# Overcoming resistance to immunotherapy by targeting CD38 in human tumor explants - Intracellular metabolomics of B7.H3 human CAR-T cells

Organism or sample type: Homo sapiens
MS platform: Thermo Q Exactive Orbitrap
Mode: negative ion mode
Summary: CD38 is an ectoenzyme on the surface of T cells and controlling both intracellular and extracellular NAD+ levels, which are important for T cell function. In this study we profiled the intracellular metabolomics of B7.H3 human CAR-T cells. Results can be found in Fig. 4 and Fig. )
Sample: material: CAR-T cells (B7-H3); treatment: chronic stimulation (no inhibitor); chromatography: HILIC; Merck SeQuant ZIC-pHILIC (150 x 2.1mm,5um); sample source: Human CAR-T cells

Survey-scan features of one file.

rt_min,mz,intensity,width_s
0.07,94.980,1.5e7,7
0.09,106.041,1.4e6,5
0.45,106.041,1.7e7,4
0.45,107.036,9.9e6,4
0.45,145.052,6.8e6,4
0.45,132.057,6.4e6,4
0.45,131.036,4.8e6,4
0.45,148.051,4.7e6,4
0.45,121.052,4.3e6,4
0.45,171.067,4.0e6,4
0.45,122.036,3.9e6,4
0.45,163.062,3.9e6,4
0.45,118.041,3.8e6,4
0.45,134.036,3.6e6,4
0.45,157.052,3.3e6,4
0.45,133.052,3.1e6,4
0.45,109.040,3.1e6,5
0.45,175.062,3.0e6,4
0.45,136.051,2.7e6,4
0.45,130.041,2.7e6,4
0.45,120.056,2.6e6,4
0.45,159.067,2.6e6,4
0.45,147.067,2.5e6,4
0.45,172.958,2.5e6,5
0.45,189.078,2.0e6,4
0.45,119.025,2.0e6,4
0.45,162.067,2.0e6,4
0.45,150.067,1.9e6,4
0.45,177.078,1.8e6,4
0.45,186.078,1.7e6,4
0.45,187.062,1.6e6,4
0.45,202.073,1.6e6,4
0.45,161.047,1.6e6,4
0.45,160.051,1.6e6,4
0.45,121.041,1.5e6,4
0.45,124.051,1.5e6,5
0.45,179.057,1.5e6,4
0.45,149.047,1.5e6,4
0.45,172.063,1.4e6,4
0.45,232.924,1.4e6,4
0.45,164.046,1.4e6,4
0.49,94.980,1.4e7,6
0.53,94.980,1.4e7,6
0.55,166.054,1.4e6,10
0.79,94.980,1.5e7,5
0.79,166.054,1.4e6,14
0.95,94.980,1.5e7,12
1.15,94.980,1.6e7,17
1.15,107.036,3.2e6,7
1.15,109.040,1.7e6,6
1.15,132.056,1.6e6,6
1.15,121.052,1.6e6,6
1.15,145.052,1.5e6,6
1.15,148.051,1.5e6,5
1.15,122.036,1.5e6,5
1.17,106.041,2.2e6,7
1.17,166.054,1.7e6,32
1.29,94.980,1.5e7,12
1.59,885.552,1.7e6,10
1.68,283.263,2.3e7,14
1.68,325.183,7.6e6,15
1.70,255.232,4.1e7,15
1.70,311.168,2.6e7,13
1.70,132.056,1.9e6,5
1.70,374.244,1.8e6,13
1.72,298.942,4.0e7,8
1.74,297.152,3.6e7,13
1.74,265.147,3.5e6,12
1.80,94.980,1.8e7,28
1.80,239.059,2.4e6,10
1.86,216.123,1.4e6,12
1.95,165.040,7.1e6,8
1.95,171.139,6.2e6,10
1.97,157.123,2.0e7,8
2.01,192.048,1.2e7,9
2.01,333.091,1.1e7,9
2.01,289.101,2.5e6,9
2.03,143.107,1.2e7,10
2.03,243.088,1.6e6,10
2.09,177.030,2.5e6,16
2.09,242.176,2.3e6,8
2.13,94.980,1.8e7,29
2.15,129.092,1.3e7,6
2.19,165.066,1.6e7,22
2.19,147.056,3.5e6,7
2.19,297.134,1.7e6,7
2.21,106.041,2.4e7,5
2.21,107.036,1.9e7,5
2.21,145.052,1.3e7,5
2.21,132.056,1.1e7,5
2.21,115.076,8.2e6,5
2.21,121.052,7.6e6,5
2.21,109.040,6.6e6,5
2.21,148.051,6.3e6,5
2.21,131.036,5.7e6,5
2.21,163.062,5.5e6,5
2.21,171.067,5.4e6,5
2.21,157.052,4.9e6,5
2.21,118.041,4.7e6,5
2.21,159.067,4.5e6,5
2.21,175.062,3.9e6,5
2.21,133.052,3.8e6,5
2.21,136.051,3.7e6,5
2.21,122.036,3.7e6,5
2.21,134.036,3.6e6,5
2.21,200.094,3.2e6,7
2.21,147.067,3.0e6,5
2.21,202.073,2.9e6,5
2.21,120.056,2.8e6,5
2.21,186.078,2.7e6,5
2.21,130.041,2.7e6,5
2.21,150.067,2.5e6,5
2.21,162.067,2.4e6,5
2.21,225.089,2.4e6,6
2.21,189.078,2.3e6,5
2.21,173.083,2.3e6,5
2.21,179.057,2.2e6,6
2.21,166.054,2.1e6,232
2.21,198.078,2.1e6,5
2.21,177.078,1.9e6,5
2.21,216.088,1.8e6,7
2.21,184.062,1.8e6,6
2.21,135.067,1.8e6,6
2.21,108.020,1.7e6,5
2.21,82.041,1.7e6,5
2.21,172.062,1.7e6,5
2.21,91.030,1.7e6,5
2.21,214.073,1.6e6,5
2.21,146.072,1.6e6,7
2.21,161.046,1.6e6,5
2.21,187.062,1.6e6,5
2.21,201.078,1.6e6,5
2.21,83.025,1.5e6,5
2.21,160.062,1.5e6,6
2.21,124.051,1.5e6,5
2.21,149.046,1.5e6,6
2.25,153.022,5.6e7,12
2.25,407.076,1.7e6,10
2.34,135.056,8.1e7,26
2.38,491.104,1.7e6,22
2.40,475.110,3.3e6,23
2.40,253.046,2.9e6,23
2.42,151.051,1.8e7,24
2.42,237.051,9.3e6,26
2.44,121.040,3.8e6,13
2.44,149.035,2.9e6,26
2.44,107.061,1.9e6,26
2.44,150.043,1.9e6,23
2.44,199.007,1.9e6,14
2.44,112.985,1.7e6,10
2.50,94.980,1.8e7,7
2.50,118.904,1.4e6,10
2.57,171.012,2.4e6,14
2.61,91.022,3.9e6,10
2.63,94.980,1.8e7,5
2.63,145.052,1.5e6,7
2.69,106.041,3.8e6,8
2.69,107.036,3.1e6,8
2.69,172.958,3.1e6,5
2.69,132.056,2.0e6,5
2.69,232.924,1.9e6,5
2.73,94.980,1.8e7,11
2.73,129.019,1.6e6,21
2.83,139.007,1.9e6,9
2.85,144.030,2.5e6,16
2.85,193.061,1.8e6,20
2.87,163.051,1.7e6,22
2.87,211.072,1.6e6,15
2.96,100.040,2.8e6,9
3.00,123.056,1.5e6,33
3.06,227.019,3.0e6,13
3.06,209.056,2.6e6,36
3.10,121.029,9.6e6,14
3.10,195.041,1.5e6,17
3.18,353.049,3.0e6,15
3.25,259.045,6.3e6,14
3.27,111.008,1.4e7,9
3.27,83.014,2.0e6,9
3.47,193.061,1.9e6,30
3.51,183.066,4.9e6,13
3.51,106.041,3.4e6,5
3.51,107.036,3.2e6,5
3.51,109.040,2.8e6,5
3.51,132.056,1.9e6,5
3.51,136.051,1.7e6,5
3.51,122.036,1.7e6,5
3.51,121.052,1.6e6,5
3.51,145.052,1.6e6,5
3.51,232.924,1.6e6,5
3.51,148.051,1.6e6,5
3.51,163.062,1.4e6,5
3.51,134.036,1.4e6,5
3.64,94.980,2.0e7,80
3.66,229.035,5.4e6,24
3.66,145.014,1.9e6,33
3.68,106.041,4.3e6,5
3.68,243.050,1.5e6,21
3.74,211.072,5.2e6,17
3.78,101.024,4.1e6,12
3.80,129.019,2.8e7,12
